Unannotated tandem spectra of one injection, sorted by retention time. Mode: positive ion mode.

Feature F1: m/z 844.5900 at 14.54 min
826.6124   100; 827.5854   44; 714.5714   41; 784.5994   38; 785.6100   34; 724.6075   28; 733.0823   25; 825.9747   25; 809.5615   21; 822.7461   20

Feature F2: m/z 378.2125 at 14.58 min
360.2596   100; 361.1750   95; 99.0658   54; 318.2482   44; 157.1250   40; 97.0751   33; 248.2146   32; 115.1021   29; 359.2404   26; 141.1442   24

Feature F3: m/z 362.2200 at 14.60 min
345.2896   100; 362.2247   97; 344.3463   42; 99.0394   17; 113.1148   14; 157.0922   11; 111.0670   11; 327.2140   11; 302.1823   8; 132.1402   8

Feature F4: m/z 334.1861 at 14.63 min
317.1777   100; 316.0702   76; 97.1237   44; 171.1476   28; 215.1139   27; 101.1326   25; 113.0278   25; 169.1148   24; 115.1179   24; 203.2059   22

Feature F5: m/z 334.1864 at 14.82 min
317.1533   100; 316.2205   86; 215.1967   37; 101.0198   32; 115.1295   26; 171.0822   25; 99.0618   24; 123.1567   22; 113.1181   22; 169.1608   20

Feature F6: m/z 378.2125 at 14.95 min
360.2961   100; 361.1787   53; 99.0099   39; 157.0197   39; 123.1404   31; 318.1540   29; 97.1194   29; 115.0360   28; 113.0665   28; 343.2073   21

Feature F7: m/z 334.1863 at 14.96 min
317.1502   100; 316.1705   59; 97.0886   30; 215.1702   25; 299.2063   22; 101.1130   20; 274.2231   20; 169.1745   18; 115.0684   17; 171.1256   17

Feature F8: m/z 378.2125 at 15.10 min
360.2971   100; 361.1723   96; 98.9942   60; 157.1420   44; 115.0886   41; 343.1956   36; 97.1073   33; 141.1454   28; 248.2516   24; 101.1279   23

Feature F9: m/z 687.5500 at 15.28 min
184.0832   100; 669.6035   16; 687.5566   15; 670.5695   4; 557.3755   2; 678.9389   2; 599.3868   1; 629.4899   1

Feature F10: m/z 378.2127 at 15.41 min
360.2518   100; 361.1536   75; 99.0716   33; 157.1010   30; 318.1867   25; 115.0950   21; 101.0594   20; 123.1475   19; 248.2059   19; 359.4112   18

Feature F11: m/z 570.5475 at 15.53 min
272.3297   100; 225.2300   43; 553.4816   37; 328.3631   15; 496.5610   15; 135.1064   8; 552.5080   8; 137.0887   5

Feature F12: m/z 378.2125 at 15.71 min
360.3626   100; 361.2007   89; 99.1389   49; 157.1099   42; 97.0717   39; 248.2588   36; 318.3441   30; 111.1323   27; 113.0028   23; 101.0846   23

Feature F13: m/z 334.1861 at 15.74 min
317.2062   100; 316.3176   93; 171.1760   46; 101.1189   35; 113.0265   32; 157.1515   31; 169.0616   28; 274.2946   28; 99.1196   25; 215.0868   23

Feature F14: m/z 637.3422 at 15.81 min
431.2203   100; 375.1434   42; 367.2383   11; 581.3104   7; 353.2187   6; 311.1624   4; 417.2041   4; 385.2433   4; 337.2173   4; 281.1614   3

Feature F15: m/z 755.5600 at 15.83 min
184.0737   100; 570.5480   83; 185.0773   13; 272.2967   3; 359.3292   2; 225.2218   2; 346.3340   2; 299.2583   2; 124.9999   1

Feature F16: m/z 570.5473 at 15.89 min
272.3080   100; 225.2316   48; 328.3441   18; 254.3213   17; 496.5547   13; 514.4579   10; 553.4181   10; 135.1204   7; 271.2872   6; 149.1609   5

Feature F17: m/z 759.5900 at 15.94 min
184.0737   100; 700.4675   17; 524.3123   13; 281.0508   12; 699.4619   11; 492.4798   10; 221.0863   10; 639.4392   9; 185.0773   9; 282.0524   9

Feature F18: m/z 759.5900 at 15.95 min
741.8051   100; 700.5940   95; 619.2553   85; 699.7283   70; 729.7982   68; 504.1274   53; 701.5613   49; 503.1594   44; 629.4148   39; 281.0597   38

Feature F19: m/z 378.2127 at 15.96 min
360.3688   100; 361.3064   80; 99.1256   49; 157.1004   45; 115.1078   36; 97.1334   34; 101.1112   28; 343.1807   26; 318.1254   23; 349.3778   22

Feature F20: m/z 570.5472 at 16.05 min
272.3203   100; 225.2243   48; 254.3118   18; 328.3627   17; 553.4425   8; 135.1145   6; 149.1862   6

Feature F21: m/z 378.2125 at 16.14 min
360.2876   100; 361.2296   63; 99.0013   45; 248.1871   41; 157.0017   37; 141.0690   33; 343.1292   30; 318.0785   24; 123.0803   23; 115.1148   22

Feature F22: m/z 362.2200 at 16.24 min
345.1573   100; 344.3268   41; 99.0434   15; 113.0863   14; 327.1776   13; 302.1543   13; 157.0205   10; 115.1183   10; 132.1169   9; 326.3077   9

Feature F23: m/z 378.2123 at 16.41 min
369.2305   100; 360.3165   86; 361.3007   78; 157.0650   35; 369.9120   34; 115.1247   22; 248.2640   22; 318.2150   20; 123.1336   20; 111.1322   19

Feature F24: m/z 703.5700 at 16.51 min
184.0307   100; 185.0406   25; 685.5865   15; 186.0551   8; 684.5879   7; 671.5634   3; 645.4124   3; 686.6261   3; 647.3909   1

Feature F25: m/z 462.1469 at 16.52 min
445.1703   100; 141.1156   5; 443.3417   5; 289.1741   5; 427.2203   4; 303.0849   4; 155.1208   4; 290.2118   3; 142.1457   2; 304.2400   2

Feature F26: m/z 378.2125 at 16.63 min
360.3002   100; 361.2710   56; 99.0986   36; 157.1788   29; 115.0975   25; 248.1895   21; 318.2718   20; 113.1315   20; 123.1366   19; 97.1235   18

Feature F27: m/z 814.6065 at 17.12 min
631.4702   100; 146.9821   34; 609.4886   18; 184.0735   15; 755.4630   13; 513.2395   4; 95.0855   2; 743.9087   1; 172.0185   1; 147.0622   1

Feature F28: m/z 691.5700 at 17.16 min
184.0737   100; 185.0772   27; 186.0779   11; 125.0000   4

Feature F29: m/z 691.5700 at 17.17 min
184.0788   100; 185.0602   30; 673.6425   12; 186.0374   11; 672.6985   4; 593.7220   4; 592.6877   3

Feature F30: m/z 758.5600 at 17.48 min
184.0596   100; 185.0321   22; 186.0299   7; 699.4956   3; 698.5165   2

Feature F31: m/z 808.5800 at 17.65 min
184.0403   100; 748.5278   42; 185.0429   16; 749.5060   9; 747.5635   7; 624.5629   3; 186.0330   2; 623.6256   1

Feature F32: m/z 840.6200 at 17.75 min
781.5877   100; 822.6738   59; 782.7592   53; 655.6363   52; 780.8271   29; 823.6611   20; 657.6368   17; 654.6414   9; 808.6832   8; 502.4461   8

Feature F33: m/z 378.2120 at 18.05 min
360.2989   100; 361.2798   80; 99.0714   45; 157.1028   41; 115.0690   30; 359.4114   25; 123.0881   21; 113.0956   20; 195.1850   19; 101.1374   18

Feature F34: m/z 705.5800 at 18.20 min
184.0748   100; 185.0640   25; 687.7022   11; 186.1090   9; 686.7250   5

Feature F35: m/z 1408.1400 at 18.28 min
704.6436   100; 703.6685   90; 887.7587   84; 886.7316   63; 888.7469   18; 705.6548   17; 717.6937   5; 718.6688   4; 686.7417   2; 685.6597   2

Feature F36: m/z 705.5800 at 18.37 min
184.0737   100; 185.0773   24; 186.0780   10; 125.0000   3

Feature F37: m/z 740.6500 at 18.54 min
184.0437   100; 185.0476   22; 722.7421   14; 186.0471   9; 710.9821   7; 681.5576   4; 599.6229   3; 721.8676   2; 723.5562   2

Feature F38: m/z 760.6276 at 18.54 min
577.5637   100; 701.5569   49; 184.0737   34; 146.9821   10; 185.0773   8; 760.6317   4; 186.0780   3; 537.5714   2; 578.5690   2; 555.5827   2

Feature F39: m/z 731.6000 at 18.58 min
184.0735   100; 185.0772   24; 186.0780   10; 125.0002   2

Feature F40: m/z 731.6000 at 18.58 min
184.0677   100; 185.0458   26; 713.6786   17; 186.1664   9; 682.2367   4

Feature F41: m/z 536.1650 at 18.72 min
281.0515   100; 299.0623   81; 415.0374   54; 149.0451   52; 344.9771   19; 341.0184   16; 221.0848   14; 359.0290   13; 147.0659   12; 223.0639   12

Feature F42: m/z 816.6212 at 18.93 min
758.6633   100; 675.6235   29; 631.6766   17; 184.1085   9; 688.7672   6; 757.6831   4; 687.9608   4; 526.5020   4; 781.7465   3; 676.4859   3

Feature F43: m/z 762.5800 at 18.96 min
184.0737   100; 185.0773   45; 186.0780   43; 187.0815   10; 125.0000   5; 188.0828   1; 127.0042   1

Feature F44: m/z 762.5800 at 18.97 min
184.0710   100; 186.0816   48; 185.0613   43; 187.1208   13; 188.1304   2; 497.6693   1

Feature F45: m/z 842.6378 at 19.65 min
784.6522   100; 783.5712   58; 184.0478   11; 782.5909   6; 657.6176   4; 550.3888   2; 701.3272   2; 528.5243   2; 659.5645   2; 538.8547   1

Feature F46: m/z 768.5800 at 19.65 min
184.0586   100; 185.0159   18; 527.3506   8; 526.3530   4; 186.0571   3; 709.5770   2; 481.3667   2; 528.3678   2; 480.3737   1; 627.5913   1

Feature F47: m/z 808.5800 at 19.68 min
748.6028   100; 184.0531   82; 749.5605   33; 747.8009   13; 624.5776   11; 625.5417   5; 623.6271   2; 496.2582   2; 628.7310   1

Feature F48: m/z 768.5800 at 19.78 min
184.0461   100; 185.0559   19; 527.3688   9; 709.5256   6; 186.0388   4; 526.3135   3; 528.4469   3; 481.3666   2; 587.6700   2; 480.4266   1

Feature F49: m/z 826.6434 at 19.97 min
767.6091   100; 768.6754   57; 184.1201   19; 766.7227   17; 464.4493   17; 643.4780   12; 808.7813   9; 809.7841   8; 794.7719   8; 764.7797   7

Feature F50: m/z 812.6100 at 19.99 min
184.1203   100; 185.0479   18; 752.6010   17; 753.5851   9; 186.0552   2; 769.6678   2; 523.5068   1; 751.7026   1

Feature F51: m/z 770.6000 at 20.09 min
184.0871   100; 185.0814   20; 186.0553   5; 503.4915   2; 711.6653   1

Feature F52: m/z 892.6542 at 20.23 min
184.0735   100; 185.0786   11; 490.3630   10; 343.1973   8; 630.3890   6; 97.1007   6; 315.3313   6; 522.6541   6; 807.2168   6; 515.3092   5

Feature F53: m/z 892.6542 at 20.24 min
834.6584   100; 761.6112   47; 892.6492   23; 833.6321   11; 760.6691   8; 874.6835   6; 490.3884   6; 832.6483   5; 756.7093   5; 875.6702   4

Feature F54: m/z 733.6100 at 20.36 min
184.0687   100; 185.0501   30; 715.6898   15; 186.0882   13

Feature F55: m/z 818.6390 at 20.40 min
760.6682   100; 759.6379   13; 184.1245   13; 677.7581   7; 801.7876   3; 505.4375   3; 800.7444   3; 504.3978   3; 578.4400   2; 676.4709   2

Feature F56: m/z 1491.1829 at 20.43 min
943.6707   100; 760.6384   68; 731.6458   47; 774.6191   8; 745.7455   3; 944.4230   2; 863.7532   2; 713.6226   2; 914.8424   1; 1432.2183   1

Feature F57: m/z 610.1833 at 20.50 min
355.0707   100; 221.0848   34; 285.0100   32; 281.0515   22; 149.0451   19; 299.0623   18; 400.9854   17; 239.0953   12; 266.9995   11; 415.0374   10

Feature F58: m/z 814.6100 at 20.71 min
184.0737   100; 185.0773   37; 186.0780   30; 187.0816   5; 673.5187   4; 125.0000   4; 651.5349   1; 164.0085   1; 98.9840   1

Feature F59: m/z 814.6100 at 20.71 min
184.0828   100; 185.0829   40; 186.0571   28; 771.6617   15; 673.6089   11; 187.1121   4; 526.4504   2; 527.5092   1; 528.3868   1

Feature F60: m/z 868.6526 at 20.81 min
810.6577   100; 809.6550   25; 808.6951   24; 502.3939   15; 506.4470   7; 683.7518   5; 811.2983   5; 584.4282   5; 504.4404   4; 833.6566   3

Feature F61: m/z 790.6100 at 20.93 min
184.0737   100; 185.0773   39; 186.0780   39; 187.0815   9; 125.0001   4; 188.0820   1; 127.0041   1

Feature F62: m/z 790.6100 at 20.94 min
184.0363   100; 185.0588   44; 186.0546   40; 187.0747   9; 526.5536   2; 527.3985   1; 773.6621   1; 648.8766   1

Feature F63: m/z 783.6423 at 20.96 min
184.0872   100; 765.7931   13; 723.6447   6; 724.6788   5; 185.0730   4; 600.6606   3; 761.7743   1

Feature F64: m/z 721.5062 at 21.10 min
184.0530   100; 185.0101   10; 597.6497   9; 703.6454   7; 283.3317   6; 704.5372   5; 663.5583   5; 280.3515   4; 661.6419   3; 580.6097   3

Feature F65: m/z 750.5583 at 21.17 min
184.0229   100; 625.5684   45; 626.5366   39; 185.0550   19; 364.2584   13; 390.2936   12; 732.5619   8; 392.3038   8; 707.5745   8; 663.4910   7

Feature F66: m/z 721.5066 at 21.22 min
184.0737   100; 185.0774   26; 186.0781   17; 125.0006   3; 104.1072   1

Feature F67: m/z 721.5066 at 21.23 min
184.0406   100; 185.0684   36; 721.5026   22; 186.0870   19; 479.3732   4; 597.5592   4; 480.4196   3; 596.6542   3; 591.5750   3; 663.1362   2

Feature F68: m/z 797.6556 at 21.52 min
184.0553   100; 779.7157   14; 737.5489   6; 185.0998   6; 738.6044   5; 186.0708   3; 528.4703   1; 527.3998   1

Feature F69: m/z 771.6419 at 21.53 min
184.0816   100; 753.7234   13; 711.6394   12; 712.6333   4; 185.0236   2; 710.6951   2; 504.4337   2; 630.6955   1

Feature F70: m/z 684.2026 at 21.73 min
341.0184   100; 359.0290   88; 355.0707   71; 221.0848   47; 429.0893   43; 149.0451   31; 225.0434   29; 285.0099   20; 281.0516   18; 239.0953   17

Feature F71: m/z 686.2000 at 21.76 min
343.0159   100; 341.0178   95; 361.0267   88; 359.0290   77; 221.0846   73; 357.0684   71; 149.0450   64; 355.0705   55; 225.0433   54; 342.0184   51

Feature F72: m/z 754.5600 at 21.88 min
393.2958   100; 392.3060   66; 394.2828   59; 736.5892   40; 362.2753   24; 361.2914   14; 363.3560   13; 735.5707   5; 613.6328   2; 737.2866   1

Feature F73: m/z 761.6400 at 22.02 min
184.0058   100; 185.0223   26; 743.7241   17; 186.0197   10; 742.8588   3; 742.1501   1

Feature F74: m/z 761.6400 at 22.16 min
184.0690   100; 185.0848   25; 761.6372   20; 743.6928   19; 186.0504   10; 742.8182   5; 637.5752   1

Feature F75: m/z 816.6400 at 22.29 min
184.0862   100; 185.0854   22; 807.9222   16; 186.0816   9; 787.0701   4; 602.6684   3; 675.4729   3; 757.7823   3; 516.0148   3; 798.9349   2

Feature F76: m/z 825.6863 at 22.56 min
183.9736   100; 807.6703   22; 766.5870   15; 765.6771   11; 795.4969   4; 796.2618   3; 185.0626   1; 642.5963   1; 764.7775   1

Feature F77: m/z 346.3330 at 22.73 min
272.3027   100; 254.3093   55; 121.1199   19; 135.1302   18; 253.3175   12; 81.1073   9; 328.4084   8; 158.2051   5; 123.1108   5; 111.1426   5

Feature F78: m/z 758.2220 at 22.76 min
281.0515   100; 299.0622   81; 341.0184   69; 149.0451   67; 359.0291   63; 415.0374   62; 221.0848   51; 355.0707   47; 184.0737   41; 225.0434   33

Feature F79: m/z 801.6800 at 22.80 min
184.0489   100; 782.8063   17; 185.0499   16; 783.8090   8; 186.0289   3; 759.6661   1

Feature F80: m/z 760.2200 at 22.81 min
184.0735   100; 281.0516   42; 149.0451   41; 299.0621   34; 341.0184   27; 221.0844   25; 343.0161   23; 417.0356   22; 359.0287   19; 282.0516   19

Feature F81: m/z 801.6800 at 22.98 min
184.0900   100; 185.0328   14; 782.7286   13; 783.7511   7; 186.0154   2

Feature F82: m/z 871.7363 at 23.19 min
688.4869   100; 812.7492   64; 813.6568   56; 853.7616   20; 689.5652   15; 811.9212   14; 836.7067   9; 851.7715   8; 633.5195   7; 835.8122   7

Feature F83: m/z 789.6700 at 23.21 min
184.1018   100; 185.0294   17; 770.7921   16; 771.7806   7; 186.0680   3

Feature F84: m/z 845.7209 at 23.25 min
184.0736   100; 612.6080   11; 521.8302   10; 185.0768   9; 104.1069   8; 613.6146   6; 520.8333   6; 521.3349   6; 264.2675   5; 186.0777   5

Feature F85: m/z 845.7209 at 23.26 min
836.5304   100; 816.5236   31; 827.8220   30; 837.3656   28; 630.7204   24; 530.1985   17; 531.0490   17; 631.7313   15; 815.5714   14; 183.9987   12

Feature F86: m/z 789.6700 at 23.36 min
184.0715   100; 185.0627   19; 770.7550   14; 771.7253   10; 186.0585   4; 789.6660   3

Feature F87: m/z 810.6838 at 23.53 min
184.0737   100; 627.5893   65; 626.5846   63; 751.5823   32; 750.5781   25; 146.9821   15; 185.0774   4; 124.9999   4; 278.2852   4; 283.2644   3

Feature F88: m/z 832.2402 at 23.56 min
355.0706   100; 221.0847   44; 281.0515   44; 299.0623   34; 149.0451   31; 415.0375   23; 341.0186   22; 285.0100   20; 359.0289   20; 225.0433   18

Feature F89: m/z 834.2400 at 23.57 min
355.0705   100; 357.0680   73; 356.0711   46; 221.0845   42; 281.0515   40; 299.0622   31; 149.0451   28; 184.0736   25; 239.0953   17; 415.0380   16

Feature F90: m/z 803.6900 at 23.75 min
184.0756   100; 784.7092   17; 185.0244   16; 785.7136   10; 186.0636   3

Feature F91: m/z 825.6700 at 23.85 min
766.5995   100; 642.6082   69; 641.6052   26; 825.6760   25; 765.5977   22; 146.9821   8; 640.6015   8; 620.6198   2; 184.0738   1

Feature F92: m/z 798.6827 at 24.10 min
184.0736   100; 185.0777   6; 264.2690   5; 124.9997   3; 615.6291   2; 104.1070   2; 614.6248   2; 278.2850   2

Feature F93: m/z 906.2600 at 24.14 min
355.0709   100; 429.0896   56; 184.0738   55; 341.0186   49; 221.0849   49; 359.0292   43; 281.0516   31; 299.0624   28; 149.0452   24; 225.0435   23

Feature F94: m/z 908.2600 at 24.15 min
355.0706   100; 221.0847   69; 357.0685   53; 356.0714   47; 341.0184   46; 429.0892   46; 359.0289   44; 281.0515   41; 431.0878   40; 149.0451   36

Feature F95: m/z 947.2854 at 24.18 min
184.0736   100; 708.3902   18; 649.3224   16; 709.3961   8; 650.3231   7; 654.6005   4; 876.7964   4; 309.2787   4; 919.2820   3; 672.4055   3

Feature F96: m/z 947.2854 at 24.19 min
815.7729   100; 708.4619   4; 929.7578   3; 928.7360   3; 837.8626   3; 887.8207   2; 709.4760   2; 888.7986   1; 886.7328   1

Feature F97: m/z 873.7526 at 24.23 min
855.9208   100; 690.4666   68; 856.7153   68; 837.9285   61; 635.5906   49; 815.7227   46; 838.8873   33; 855.1956   33; 854.3049   19; 814.8452   19

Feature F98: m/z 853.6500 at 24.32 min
794.5826   100; 184.0737   62; 162.9559   50; 853.6622   23; 670.5886   14; 795.5840   6; 185.0774   2; 632.6348   2; 614.6245   1; 125.0002   1

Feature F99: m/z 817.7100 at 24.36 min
184.0836   100; 799.8428   28; 185.0828   25; 186.0722   9; 798.9883   3; 693.7217   2

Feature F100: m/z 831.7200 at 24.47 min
184.0251   100; 813.8039   33; 185.0443   26; 186.0934   10; 813.0062   4; 771.7803   2; 814.6480   1; 772.7411   1

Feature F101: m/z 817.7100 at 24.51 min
184.0787   100; 799.8199   12; 185.0493   3

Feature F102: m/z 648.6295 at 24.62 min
630.7322   100; 631.6041   5; 442.2932   5; 612.6806   3; 280.3293   3; 592.4322   2; 589.3412   2; 618.6259   2; 588.4874   1; 441.3116   1

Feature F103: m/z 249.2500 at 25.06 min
132.1355   100; 118.1489   27; 231.1868   15; 203.1646   3; 207.1177   3; 189.1721   3; 221.1044   2; 191.2310   2; 213.1894   2; 193.0953   1

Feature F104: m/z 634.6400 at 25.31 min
265.2723   100; 264.2692   75; 266.2755   28; 283.2832   24; 282.2798   18; 616.6377   14; 253.2727   12; 252.2694   10; 368.3896   7; 284.2854   7

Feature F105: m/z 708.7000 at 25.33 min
690.7433   100; 650.7100   85; 632.8312   39; 691.7225   30; 663.5403   23; 409.4383   12; 648.4822   10; 437.3987   9; 603.7538   7; 649.6451   7

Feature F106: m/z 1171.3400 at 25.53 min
1110.9634   100; 1153.0399   79; 781.3607   50; 1112.9570   46; 1111.6553   46; 1135.7351   40; 1141.5697   36; 1154.9514   32; 1011.0790   32; 1016.0610   31

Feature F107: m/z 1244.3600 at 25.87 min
1226.2329   100; 1227.1218   80; 1200.7495   36; 1184.5808   34; 1212.8286   31; 1197.9696   30; 1208.0266   27; 1165.1411   26; 1206.8212   25; 1104.7094   21

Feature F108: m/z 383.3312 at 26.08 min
365.3110   100; 327.1100   25; 323.2432   20; 253.1881   13; 295.1801   11; 325.2397   9; 247.3116   9; 239.2506   8; 337.3590   8; 137.1564   8

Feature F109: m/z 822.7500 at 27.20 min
523.5223   100; 522.5364   95; 549.5670   88; 551.5574   71; 805.7343   64; 548.5677   60; 577.5983   59; 550.5764   58; 576.6046   42; 521.5352   31

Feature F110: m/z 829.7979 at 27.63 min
570.6112   100; 523.5820   44; 571.4081   21; 524.5015   8; 812.8259   7; 813.8347   2

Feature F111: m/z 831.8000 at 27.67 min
572.5545   100; 571.5519   78; 525.4791   39; 524.4764   39; 570.5483   23; 523.4731   14; 225.2214   7; 95.0855   6; 575.5042   6; 272.2970   5

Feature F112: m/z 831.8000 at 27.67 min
572.6264   100; 571.6671   90; 524.5831   36; 525.5726   36; 570.7022   27; 575.5876   14; 523.5699   12; 814.8917   12; 549.5433   6; 813.8865   5

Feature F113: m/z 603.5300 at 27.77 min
265.3082   100; 320.3748   56; 546.6044   46; 319.3325   46; 528.6396   38; 339.3990   36; 321.3714   33; 266.2919   27; 263.3079   27; 264.3227   24

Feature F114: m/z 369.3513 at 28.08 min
369.3554   100; 243.2548   58; 233.2152   39; 161.1298   37; 287.2824   36; 257.2177   33; 259.2448   33; 135.1139   31; 203.1888   30; 189.1833   28

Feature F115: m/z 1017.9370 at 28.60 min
369.3655   100; 649.6562   57; 647.6440   27; 493.4868   9; 565.5361   9; 729.6964   4; 737.7433   3; 661.6165   3; 243.1902   3; 287.2781   2

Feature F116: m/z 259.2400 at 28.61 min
203.2151   100; 147.1251   80; 133.1099   49; 189.1513   46; 175.1716   40; 161.1491   33; 149.1747   29; 163.1793   26; 177.2177   21; 135.1444   19

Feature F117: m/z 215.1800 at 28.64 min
159.1503   100; 187.1825   89; 133.0963   79; 145.1653   51; 173.1917   48; 119.1143   41; 121.0878   38; 135.1579   16; 147.1933   14; 197.2290   6

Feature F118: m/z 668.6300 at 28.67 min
311.2948   100; 283.2637   84; 668.6211   63; 650.6473   11; 427.3780   6; 633.7258   5; 561.3091   5; 311.0976   5; 134.9350   5; 129.0110   5

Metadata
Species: Homo sapiens
MS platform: LTQ Velos ETD
Run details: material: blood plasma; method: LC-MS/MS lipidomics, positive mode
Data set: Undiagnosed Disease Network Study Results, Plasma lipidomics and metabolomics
